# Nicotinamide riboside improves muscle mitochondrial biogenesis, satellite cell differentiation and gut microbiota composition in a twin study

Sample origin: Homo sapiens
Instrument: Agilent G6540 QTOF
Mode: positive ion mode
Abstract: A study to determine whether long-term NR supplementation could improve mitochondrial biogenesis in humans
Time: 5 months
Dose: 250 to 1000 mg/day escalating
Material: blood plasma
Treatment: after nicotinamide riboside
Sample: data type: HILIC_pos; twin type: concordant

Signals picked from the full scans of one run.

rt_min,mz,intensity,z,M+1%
2.07,170.126,4.1e2,-,-
2.08,454.373,5.1e2,-,-
2.08,536.335,4.4e2,-,-
2.09,310.166,1.1e3,-,-
2.09,112.050,1.0e3,-,-
2.09,301.139,9.2e2,-,-
2.09,518.262,8.3e2,-,-
2.09,195.186,4.1e2,-,-
2.09,981.590,3.8e2,-,-
2.09,158.964,3.7e2,-,-
2.10,130.050,1.6e3,-,-
2.10,551.212,1.1e3,-,-
2.10,316.321,6.4e2,-,-
2.10,147.982,3.8e2,-,-
2.11,428.338,9.4e2,-,-
2.11,266.222,7.0e2,-,-
2.11,248.092,6.9e2,-,-
2.11,214.182,4.4e2,-,-
2.12,148.043,6.3e2,-,-
2.12,224.129,6.1e2,-,-
2.12,319.287,5.2e2,-,-
2.12,251.154,5.0e2,-,-
2.12,124.040,4.6e2,-,-
2.13,126.066,1.2e3,-,-
2.13,272.234,6.2e2,-,-
2.13,195.149,4.9e2,-,-
2.13,629.494,4.1e2,-,-
2.14,274.166,8.2e2,-,-
2.14,532.436,4.2e2,-,-
2.14,656.311,4.1e2,-,-
2.14,223.218,4.1e2,-,-
2.14,349.295,4.0e2,-,-
2.15,311.314,1.2e3,-,-
2.15,409.371,8.1e2,-,-
2.15,702.536,6.6e2,-,-
2.15,109.076,5.5e2,-,-
2.15,155.117,4.9e2,-,-
2.15,314.177,4.8e2,-,-
2.15,90.935,4.5e2,-,-
2.15,334.137,4.5e2,-,-
2.15,979.570,4.4e2,-,-
2.15,146.118,4.2e2,-,-
2.16,955.579,1.8e3,1,43
2.16,516.247,1.2e3,-,-
2.16,229.198,8.9e2,-,-
2.16,977.560,8.8e2,-,-
2.16,357.689,7.3e2,-,-
2.16,498.325,5.6e2,-,-
2.16,290.286,5.2e2,-,-
2.16,567.181,4.9e2,-,-
2.16,157.169,4.0e2,-,-
2.16,256.175,3.9e2,-,-
2.17,203.063,6.3e2,-,-
2.17,391.284,6.3e2,-,-
2.17,541.449,6.3e2,-,-
2.17,126.109,5.1e2,-,-
2.17,999.544,4.8e2,-,-
2.17,181.169,4.2e2,-,-
2.17,325.204,3.8e2,-,-
2.18,522.259,1.7e3,-,-
2.18,245.187,1.3e3,-,-
2.18,697.339,1.2e3,1,43
2.18,277.202,5.2e2,-,-
2.18,193.142,5.0e2,-,-
2.18,107.070,4.0e2,-,-
2.19,760.579,6.5e2,-,-
2.19,521.344,5.2e2,-,-
2.19,172.097,4.7e2,-,-
2.19,672.523,4.1e2,-,-
2.19,283.173,4.1e2,-,-
2.20,276.194,9.6e2,-,-
2.20,174.124,5.6e2,-,-
2.20,168.120,5.4e2,-,-
2.20,340.350,4.6e2,-,-
2.20,185.165,4.2e2,-,-
2.21,212.144,1.3e3,-,-
2.21,230.137,9.3e2,-,-
2.21,318.181,6.4e2,-,-
2.21,262.253,4.7e2,-,-
2.21,369.347,4.2e2,-,-
2.21,294.207,3.9e2,-,-
2.22,154.097,1.1e3,-,-
2.22,688.519,5.9e2,-,-
2.22,156.112,4.4e2,-,-
2.22,679.507,4.2e2,-,-
2.22,115.084,3.9e2,-,-
2.23,498.259,8.6e2,-,-
2.24,364.308,6.1e2,-,-
2.24,234.096,3.7e2,-,-
2.25,105.954,1.8e3,-,-
2.25,227.176,1.3e3,-,-
2.25,199.130,9.8e2,-,-
2.25,79.990,5.0e2,-,-
2.25,780.549,4.3e2,-,-
2.25,147.983,3.8e2,-,-
2.26,271.092,1.7e3,-,-
2.26,363.311,7.7e2,-,-
2.26,452.276,4.8e2,-,-
2.26,347.316,4.6e2,-,-
2.26,85.028,4.3e2,-,-
2.26,453.347,4.2e2,-,-
2.27,203.067,4.6e2,-,-
2.27,148.112,4.5e2,-,-
2.28,299.140,9.6e2,-,-
2.28,378.326,7.8e2,-,-
2.28,90.092,5.6e2,-,-
2.28,195.186,4.9e2,-,-
2.28,365.344,4.3e2,-,-
2.28,422.347,4.2e2,-,-
2.28,124.040,3.8e2,-,-
2.29,296.148,1.2e3,1,31
2.29,237.232,5.5e2,-,-
2.29,601.474,4.5e2,-,-
2.30,131.163,5.5e2,-,-
2.31,227.173,1.2e3,-,-
2.31,538.539,5.6e2,-,-
2.31,340.355,4.8e2,-,-
2.31,223.217,4.4e2,-,-
2.31,111.056,4.2e2,-,-
2.32,466.297,1.1e3,1,30
2.32,239.149,9.3e2,-,-
2.32,565.566,8.4e2,-,-
2.32,142.098,5.1e2,-,-
2.32,158.964,4.7e2,-,-
2.33,210.161,6.7e2,-,-
2.33,234.222,6.0e2,-,-
2.33,251.186,5.7e2,-,-
2.33,488.276,4.6e2,-,-
2.33,372.275,4.5e2,-,-
2.34,112.051,9.0e2,-,-
2.34,226.179,7.5e2,-,-
2.34,213.195,5.5e2,-,-
2.34,300.202,5.4e2,-,-
2.34,211.143,4.3e2,-,-
2.35,319.281,4.1e2,-,-
2.36,250.142,1.3e3,-,-
2.36,157.134,7.0e2,-,-
2.36,557.445,6.9e2,-,-
2.36,381.341,6.8e2,-,-
2.36,528.435,3.9e2,-,-
2.37,484.304,7.9e2,-,-
2.37,162.128,4.1e2,-,-
2.38,628.494,5.9e2,-,-
2.39,227.174,1.1e3,-,-
2.39,484.392,4.0e2,-,-
2.39,659.514,4.0e2,-,-
2.40,522.358,5.5e2,-,-
2.40,186.149,4.7e2,-,-
2.40,386.129,4.3e2,-,-
2.41,339.345,1.4e3,1,23
2.41,679.514,6.0e2,-,-
2.41,665.459,4.8e2,-,-
2.41,645.499,3.8e2,-,-
2.42,226.181,7.8e2,-,-
2.42,454.376,4.8e2,-,-
2.42,252.205,4.3e2,-,-
2.42,498.400,4.1e2,-,-
2.43,158.067,6.0e2,-,-
2.43,365.344,4.8e2,-,-
2.45,523.288,1.1e3,-,-
2.45,139.050,7.0e2,-,-
2.45,262.252,5.5e2,-,-
2.46,139.123,1.4e3,-,-
2.46,513.419,7.7e2,-,-
2.46,158.964,7.1e2,-,-
2.46,237.232,6.7e2,-,-
2.46,146.116,4.5e2,-,-
2.46,572.455,4.4e2,-,-
2.46,585.482,4.1e2,-,-
2.46,250.178,3.9e2,-,-
2.47,326.146,8.0e2,-,-
2.47,257.222,7.1e2,-,-
2.47,203.065,7.0e2,-,-
2.47,322.286,5.8e2,-,-
2.47,195.148,5.0e2,-,-
2.47,325.202,4.5e2,-,-
2.47,279.159,3.8e2,-,-
2.48,425.366,8.9e2,-,-
2.48,247.144,5.9e2,-,-
2.48,243.208,5.1e2,-,-
2.48,256.176,4.8e2,-,-
2.48,131.162,4.2e2,-,-
2.48,302.208,4.1e2,-,-
2.48,181.169,3.9e2,-,-
2.49,193.142,7.0e2,-,-
2.49,266.224,6.0e2,-,-
2.49,251.184,4.7e2,-,-
2.49,396.355,4.1e2,-,-
2.49,89.060,3.8e2,-,-
2.49,408.331,3.7e2,-,-
2.50,158.118,6.7e2,-,-
2.50,119.088,4.9e2,-,-
2.51,497.424,9.9e2,-,-
2.51,213.198,5.0e2,-,-
2.51,107.070,4.8e2,-,-
2.51,422.351,4.4e2,-,-
2.51,115.086,3.7e2,-,-
2.53,122.054,1.1e3,-,-
2.53,243.206,5.6e2,-,-
2.54,244.261,5.3e2,-,-
2.54,488.297,4.5e2,-,-
2.55,391.342,7.4e2,-,-
2.56,162.127,5.4e2,-,-
2.56,114.090,4.3e2,-,-
2.56,169.132,4.1e2,-,-
2.56,153.065,3.8e2,-,-
2.57,259.012,1.1e3,-,-
2.57,114.128,8.4e2,-,-
2.57,288.229,4.6e2,-,-
2.57,685.433,4.6e2,1,50
2.57,429.338,4.2e2,-,-
2.58,114.054,1.1e3,-,-
2.58,279.170,9.5e2,-,-
2.58,351.330,7.8e2,-,-
2.58,322.284,7.0e2,-,-
2.58,359.119,6.9e2,-,-
2.58,272.233,6.4e2,-,-
2.58,266.173,5.1e2,-,-
2.58,195.148,4.7e2,-,-
2.58,330.097,4.4e2,-,-
2.58,303.199,4.0e2,-,-
2.59,758.571,8.4e2,-,-
2.59,428.382,7.5e2,-,-
2.59,262.254,5.5e2,-,-
2.59,212.174,5.3e2,-,-
2.59,289.294,4.2e2,-,-
2.60,337.143,1.1e3,-,-
2.60,172.133,8.2e2,-,-
2.60,386.125,7.2e2,-,-
2.60,242.222,6.3e2,-,-
2.60,229.198,5.9e2,-,-
2.60,312.158,5.3e2,-,-
2.60,435.181,5.3e2,-,-
2.60,601.467,4.2e2,-,-
2.61,302.197,1.6e3,-,-
2.61,190.050,1.3e3,-,-
2.61,707.492,1.1e3,-,-
2.61,382.380,9.6e2,1,40
2.61,492.186,7.6e2,-,-
2.61,359.124,7.5e2,-,-
2.61,688.522,5.8e2,-,-
2.61,178.089,5.0e2,-,-
2.61,153.101,4.3e2,-,-
2.62,494.133,5.5e2,-,-
2.62,172.098,5.3e2,-,-
2.62,174.998,5.3e2,-,-
2.62,349.296,5.3e2,-,-
2.62,182.102,4.2e2,-,-
2.62,334.135,4.2e2,-,-
2.62,208.133,4.1e2,-,-
2.62,313.101,3.9e2,-,-
2.63,497.142,1.0e3,-,-
2.63,247.144,6.1e2,-,-
2.64,243.136,6.4e2,-,-
2.64,213.195,5.8e2,-,-
2.65,231.085,1.1e3,-,-
2.65,114.062,9.3e2,-,-
2.65,923.012,9.2e2,-,-
2.65,282.279,8.3e2,-,-
2.65,393.079,7.8e2,-,-
2.65,146.117,7.6e2,-,-
2.65,440.381,4.9e2,-,-
2.65,585.475,4.6e2,-,-
2.65,408.331,4.0e2,-,-
2.66,336.314,1.0e3,-,-
2.66,454.373,5.1e2,-,-
2.66,300.205,4.4e2,-,-
2.67,209.102,1.2e3,-,-
2.68,385.350,6.5e2,-,-
2.68,322.284,5.8e2,-,-
2.68,213.142,5.6e2,-,-
2.68,141.102,4.9e2,-,-
2.68,392.341,4.7e2,-,-
2.69,218.139,5.9e2,-,-
2.69,195.186,5.0e2,-,-
2.69,265.116,4.8e2,-,-
2.69,679.507,4.2e2,-,-
2.70,299.138,9.8e2,-,-
2.71,659.513,4.2e2,-,-
2.72,223.216,5.5e2,-,-
2.72,222.111,3.7e2,-,-
2.73,428.386,5.5e2,-,-
2.73,158.934,3.7e2,-,-
2.74,227.175,1.1e3,-,-
2.74,192.103,5.1e2,-,-
2.75,114.055,1.0e3,-,-
2.75,336.312,9.9e2,-,-
2.75,300.208,4.1e2,-,-
2.76,540.447,1.6e3,1,37
2.76,162.128,6.1e2,-,-
2.76,274.016,5.7e2,-,-
2.76,133.077,4.2e2,-,-
2.76,364.143,4.1e2,-,-
2.76,294.207,3.9e2,-,-
2.77,556.442,1.7e3,-,-
2.77,122.081,1.4e3,-,-
2.77,256.174,5.3e2,-,-
2.77,152.099,4.4e2,-,-
2.78,144.102,1.7e3,-,-
2.78,318.190,9.8e2,-,-
2.78,243.288,9.3e2,-,-
2.78,305.266,4.8e2,-,-
2.78,364.308,4.7e2,-,-
2.78,145.076,4.4e2,-,-
2.78,651.531,3.8e2,-,-
2.79,257.224,5.3e2,-,-
2.79,208.134,4.3e2,-,-
2.80,363.310,8.1e2,-,-
2.80,381.338,6.1e2,-,-
2.80,142.098,6.0e2,-,-
2.80,386.125,5.1e2,-,-
2.81,378.324,9.3e2,-,-
2.81,381.342,7.8e2,-,-
2.81,159.121,6.4e2,-,-
2.81,155.118,4.9e2,-,-
2.81,498.400,4.5e2,-,-
2.82,625.520,9.7e2,1,46
2.82,164.128,7.7e2,-,-
2.82,210.159,5.8e2,-,-
2.82,887.563,5.6e2,-,-
2.82,396.352,5.3e2,-,-
2.82,243.134,5.2e2,-,-
2.82,208.169,4.8e2,-,-
2.82,112.112,4.2e2,-,-
2.83,909.546,1.4e3,-,-
2.83,276.196,1.1e3,-,-
2.83,109.076,6.4e2,-,-
2.83,150.127,3.9e2,-,-
2.84,167.074,1.7e3,-,-
2.84,931.530,8.5e2,-,-
2.84,615.487,6.6e2,-,-
2.84,272.231,5.4e2,-,-
2.84,147.983,4.4e2,-,-
2.84,528.435,4.0e2,-,-
2.85,364.341,1.9e3,-,-
2.85,907.529,6.6e2,1,56
2.85,145.985,6.3e2,-,-
2.85,679.512,5.1e2,-,-
2.85,309.296,4.5e2,-,-
2.86,156.114,5.3e2,-,-
2.86,688.519,4.7e2,-,-
2.86,710.204,4.1e2,-,-
2.86,289.294,4.0e2,-,-
2.87,266.222,9.4e2,-,-
2.87,325.200,5.7e2,-,-
2.87,557.446,5.7e2,-,-
2.87,180.102,5.3e2,-,-
2.87,356.075,5.2e2,-,-
2.87,623.502,3.8e2,-,-
2.88,628.499,7.7e2,1,46
2.88,239.150,7.5e2,-,-
2.88,229.199,5.6e2,-,-
2.88,746.563,4.9e2,-,-
2.88,80.947,4.5e2,-,-
2.89,172.134,1.4e3,-,-
2.89,226.179,7.2e2,-,-
2.89,90.935,4.3e2,-,-
2.90,372.273,4.6e2,-,-
2.90,280.240,4.3e2,-,-
2.91,285.298,7.1e2,-,-
2.91,251.157,5.5e2,-,-
2.91,410.344,5.5e2,-,-
2.91,365.345,4.1e2,-,-
2.92,212.146,9.1e2,-,-
2.92,157.133,6.5e2,-,-
2.92,173.129,5.7e2,-,-
2.92,319.284,5.3e2,-,-
2.92,659.515,4.9e2,-,-
2.92,290.287,4.4e2,-,-
2.93,672.526,5.3e2,-,-
2.93,131.162,5.2e2,-,-
2.93,148.112,4.6e2,-,-
2.94,359.120,6.5e2,-,-
2.94,340.351,4.7e2,-,-
2.94,119.088,4.6e2,-,-
2.94,111.091,4.3e2,-,-
2.96,599.505,1.0e3,-,-
2.96,59.060,6.3e2,-,-
2.96,266.173,4.5e2,-,-
2.96,347.315,3.9e2,-,-
2.96,385.352,3.7e2,-,-
2.97,312.326,1.0e3,-,-
2.97,168.123,1.0e3,-,-
2.97,322.287,7.1e2,-,-
2.97,158.964,6.9e2,-,-
2.97,881.515,6.0e2,-,-
2.97,193.144,5.1e2,-,-
2.97,566.567,4.2e2,-,-
2.97,498.401,4.1e2,-,-
2.97,234.096,4.1e2,-,-
2.97,396.356,4.0e2,-,-
2.97,147.982,3.8e2,-,-
2.97,206.189,3.7e2,-,-
2.99,251.184,5.0e2,-,-
2.99,169.134,3.9e2,-,-
3.00,114.065,1.1e3,-,-
3.00,336.316,8.7e2,-,-
3.00,231.170,6.6e2,-,-
3.00,195.149,4.2e2,-,-
3.02,197.129,1.7e3,-,-
